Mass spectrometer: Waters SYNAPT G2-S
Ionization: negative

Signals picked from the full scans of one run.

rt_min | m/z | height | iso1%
0.76 | 185.9244 | 1.5e2 | -
0.76 | 140.9601 | 1.4e2 | -
0.78 | 196.8986 | 4.5e2 | -
0.78 | 500.9377 | 4.0e2 | -
0.78 | 220.1788 | 3.5e2 | -
0.78 | 120.9385 | 2.3e2 | -
0.78 | 189.9359 | 2.2e2 | -
0.78 | 196.9069 | 2.1e2 | -
0.78 | 151.9214 | 2.0e2 | -
0.78 | 269.2123 | 1.9e2 | -
0.78 | 695.5487 | 1.9e2 | -
0.78 | 460.7988 | 1.6e2 | -
0.79 | 186.8697 | 3.9e2 | -
0.79 | 560.7640 | 3.5e2 | -
0.79 | 307.0366 | 3.4e2 | -
0.79 | 322.8808 | 3.2e2 | -
0.79 | 147.9405 | 1.7e2 | -
0.83 | 409.8238 | 4.0e2 | -
0.83 | 215.0100 | 3.5e2 | -
0.83 | 256.9553 | 3.4e2 | -
0.83 | 152.8958 | 2.5e2 | -
0.83 | 131.9691 | 2.3e2 | -
0.83 | 152.9175 | 2.1e2 | -
0.83 | 305.9130 | 2.0e2 | -
0.83 | 391.2541 | 1.6e2 | -
0.85 | 544.7968 | 4.3e2 | -
0.85 | 290.8911 | 3.6e2 | -
0.85 | 440.8883 | 3.0e2 | -
0.85 | 326.9139 | 3.0e2 | -
0.85 | 378.9130 | 3.0e2 | -
0.85 | 412.7960 | 2.3e2 | -
0.85 | 406.8264 | 2.1e2 | -
0.85 | 540.8192 | 2.0e2 | -
0.85 | 166.9225 | 2.0e2 | -
0.86 | 244.8861 | 4.5e2 | -
0.86 | 348.9384 | 4.2e2 | -
0.86 | 304.9311 | 3.1e2 | -
0.86 | 502.1353 | 2.9e2 | -
0.86 | 315.2535 | 2.4e2 | -
0.86 | 208.9166 | 2.3e2 | -
